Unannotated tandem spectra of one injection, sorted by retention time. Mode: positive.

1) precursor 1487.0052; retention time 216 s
Mz = 104.1062, h = 9; Mz = 184.0732, h = 11; Mz = 478.3285, h = 4; Mz = 496.3398, h = 100; Mz = 497.3425, h = 23; Mz = 498.3445, h = 4; Mz = 991.6711, h = 50; Mz = 992.6762, h = 27; Mz = 993.6767, h = 8

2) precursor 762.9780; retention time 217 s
Mz = 86.0947, h = 12; Mz = 104.1061, h = 100; Mz = 105.1100, h = 9; Mz = 146.9835, h = 4; Mz = 184.0735, h = 75; Mz = 185.0739, h = 6; Mz = 186.0756, h = 3; Mz = 204.1514, h = 3; Mz = 240.0959, h = 7; Mz = 313.2708, h = 15; Mz = 314.2726, h = 4; Mz = 334.9576, h = 5; Mz = 350.1703, h = 4; Mz = 402.0375, h = 4; Mz = 449.1991, h = 4; Mz = 459.1667, h = 3; Mz = 459.2454, h = 37; Mz = 460.2516, h = 5; Mz = 478.3281, h = 16; Mz = 479.3303, h = 7; Mz = 480.3454, h = 3; Mz = 485.7720, h = 10; Mz = 486.2789, h = 8; Mz = 496.3368, h = 10; Mz = 497.3530, h = 3; Mz = 510.3512, h = 5; Mz = 515.3122, h = 38; Mz = 515.8154, h = 14; Mz = 516.3144, h = 5; Mz = 517.8126, h = 4; Mz = 518.3195, h = 36; Mz = 519.3201, h = 7; Mz = 534.2882, h = 5; Mz = 599.1995, h = 4; Mz = 614.2509, h = 4; Mz = 762.9790, h = 28

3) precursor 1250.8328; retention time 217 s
Mz = 104.1059, h = 26; Mz = 184.0735, h = 24; Mz = 459.2481, h = 11; Mz = 460.2497, h = 3; Mz = 478.3328, h = 6; Mz = 496.3394, h = 100; Mz = 497.3414, h = 22; Mz = 498.3459, h = 7; Mz = 518.3216, h = 54; Mz = 519.3228, h = 14; Mz = 520.3246, h = 4; Mz = 599.4390, h = 4; Mz = 991.6712, h = 25; Mz = 992.6741, h = 13; Mz = 993.6697, h = 6; Mz = 1013.6505, h = 17; Mz = 1014.6584, h = 7; Mz = 1015.6541, h = 3

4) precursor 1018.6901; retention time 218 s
Mz = 104.1063, h = 19; Mz = 184.0736, h = 100; Mz = 185.0762, h = 7; Mz = 459.2476, h = 7; Mz = 460.2517, h = 5; Mz = 478.3268, h = 3; Mz = 496.3392, h = 56; Mz = 497.3422, h = 18; Mz = 498.3458, h = 4; Mz = 518.3206, h = 11; Mz = 519.3248, h = 9; Mz = 520.3294, h = 3; Mz = 522.3547, h = 32; Mz = 523.3571, h = 11; Mz = 1018.6904, h = 9

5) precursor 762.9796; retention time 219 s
Mz = 104.1062, h = 67; Mz = 105.1091, h = 8; Mz = 124.9952, h = 5; Mz = 184.0732, h = 100; Mz = 185.0758, h = 5; Mz = 186.0801, h = 3; Mz = 341.3064, h = 3; Mz = 359.1839, h = 4; Mz = 437.1986, h = 3; Mz = 459.2472, h = 34; Mz = 460.2532, h = 6; Mz = 478.3328, h = 9; Mz = 479.3382, h = 5; Mz = 485.7780, h = 3; Mz = 496.3377, h = 10; Mz = 497.3521, h = 5; Mz = 510.3568, h = 4; Mz = 515.3135, h = 16; Mz = 515.8148, h = 10; Mz = 516.3157, h = 8; Mz = 518.3204, h = 20; Mz = 519.3256, h = 7; Mz = 534.2824, h = 6; Mz = 555.1731, h = 4; Mz = 760.5767, h = 3; Mz = 762.9814, h = 8

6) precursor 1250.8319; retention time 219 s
Mz = 104.1069, h = 37; Mz = 105.1106, h = 4; Mz = 184.0729, h = 31; Mz = 185.0771, h = 4; Mz = 459.2488, h = 12; Mz = 460.2513, h = 5; Mz = 478.3300, h = 6; Mz = 496.3395, h = 100; Mz = 497.3448, h = 32; Mz = 498.3383, h = 11; Mz = 510.3569, h = 6; Mz = 518.3215, h = 49; Mz = 519.3245, h = 22; Mz = 520.3276, h = 7; Mz = 599.4411, h = 4; Mz = 600.4346, h = 5; Mz = 991.6725, h = 24; Mz = 992.6736, h = 14; Mz = 993.6734, h = 4; Mz = 994.6839, h = 3; Mz = 1013.6579, h = 17; Mz = 1014.6534, h = 14; Mz = 1015.6674, h = 4

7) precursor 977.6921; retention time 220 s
Mz = 104.1061, h = 29; Mz = 184.0730, h = 38; Mz = 478.3281, h = 7; Mz = 480.3454, h = 4; Mz = 482.3603, h = 67; Mz = 483.3609, h = 16; Mz = 484.3660, h = 4; Mz = 496.3390, h = 100; Mz = 497.3434, h = 30; Mz = 498.3502, h = 4; Mz = 977.6852, h = 10

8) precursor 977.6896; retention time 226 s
Mz = 104.1065, h = 42; Mz = 105.1104, h = 5; Mz = 184.0731, h = 39; Mz = 185.0761, h = 6; Mz = 438.2949, h = 3; Mz = 459.2505, h = 3; Mz = 478.3228, h = 5; Mz = 479.3304, h = 4; Mz = 480.3432, h = 10; Mz = 481.3440, h = 4; Mz = 482.2281, h = 3; Mz = 482.3600, h = 73; Mz = 483.3633, h = 29; Mz = 484.3672, h = 4; Mz = 485.2642, h = 9; Mz = 496.3390, h = 100; Mz = 497.3429, h = 37; Mz = 498.3417, h = 8; Mz = 504.3439, h = 3; Mz = 518.3228, h = 5; Mz = 522.3537, h = 4; Mz = 523.3523, h = 4; Mz = 544.3349, h = 25; Mz = 545.3432, h = 8; Mz = 546.3455, h = 3; Mz = 977.6903, h = 12

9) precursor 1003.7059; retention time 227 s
Mz = 104.1060, h = 32; Mz = 184.0730, h = 36; Mz = 480.3437, h = 13; Mz = 481.3495, h = 4; Mz = 482.3595, h = 100; Mz = 483.3630, h = 23; Mz = 484.3666, h = 5; Mz = 496.3383, h = 7; Mz = 504.3423, h = 6; Mz = 510.3552, h = 6; Mz = 522.3553, h = 75; Mz = 523.3584, h = 20; Mz = 524.3613, h = 4; Mz = 1003.7024, h = 13

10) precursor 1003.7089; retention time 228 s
Mz = 104.1066, h = 37; Mz = 184.0735, h = 32; Mz = 480.3431, h = 16; Mz = 481.3510, h = 6; Mz = 482.3596, h = 100; Mz = 483.3627, h = 25; Mz = 484.3703, h = 7; Mz = 496.3380, h = 6; Mz = 504.3428, h = 6; Mz = 510.3534, h = 5; Mz = 522.3541, h = 81; Mz = 523.3589, h = 28; Mz = 524.3599, h = 6; Mz = 544.3356, h = 4; Mz = 1003.7053, h = 11

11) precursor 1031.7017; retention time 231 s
Mz = 104.1059, h = 29; Mz = 184.0732, h = 73; Mz = 185.0757, h = 5; Mz = 482.3511, h = 5; Mz = 485.2609, h = 7; Mz = 492.3434, h = 6; Mz = 493.3431, h = 3; Mz = 504.3425, h = 7; Mz = 505.3481, h = 3; Mz = 510.3539, h = 82; Mz = 511.3575, h = 22; Mz = 512.3591, h = 6; Mz = 522.2574, h = 3; Mz = 522.3533, h = 100; Mz = 523.3572, h = 41; Mz = 524.3616, h = 8; Mz = 525.3535, h = 3; Mz = 532.3328, h = 5; Mz = 544.3351, h = 12; Mz = 545.3351, h = 6; Mz = 1031.6965, h = 26

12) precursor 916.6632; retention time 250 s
Mz = 139.1162, h = 5; Mz = 155.0120, h = 5; Mz = 184.0732, h = 7; Mz = 186.1301, h = 5; Mz = 205.1171, h = 5; Mz = 206.1251, h = 5; Mz = 207.0754, h = 5; Mz = 216.0614, h = 6; Mz = 243.1417, h = 5; Mz = 263.0976, h = 5; Mz = 275.2095, h = 5; Mz = 301.1492, h = 11; Mz = 303.1705, h = 9; Mz = 310.3085, h = 17; Mz = 331.1422, h = 5; Mz = 341.3040, h = 100; Mz = 342.3099, h = 30; Mz = 343.3177, h = 9; Mz = 358.2106, h = 5; Mz = 410.3131, h = 5; Mz = 421.2727, h = 14; Mz = 464.3130, h = 20; Mz = 465.0797, h = 6; Mz = 465.3042, h = 13; Mz = 466.2200, h = 7; Mz = 482.2372, h = 7; Mz = 482.3242, h = 74; Mz = 483.3203, h = 11; Mz = 487.2820, h = 5; Mz = 518.3657, h = 5; Mz = 524.3715, h = 6; Mz = 546.3480, h = 8; Mz = 589.7957, h = 6; Mz = 591.3231, h = 12; Mz = 617.7632, h = 6; Mz = 688.4192, h = 5

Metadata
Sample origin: Mus musculus
Instrument: impact
This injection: material: feces; genotype: ApoE knockout
Title: ApoE-Knockout Mice Hypoxia Antibiotics
Tags: Fecal, Mouse, Hypoxia
MassIVE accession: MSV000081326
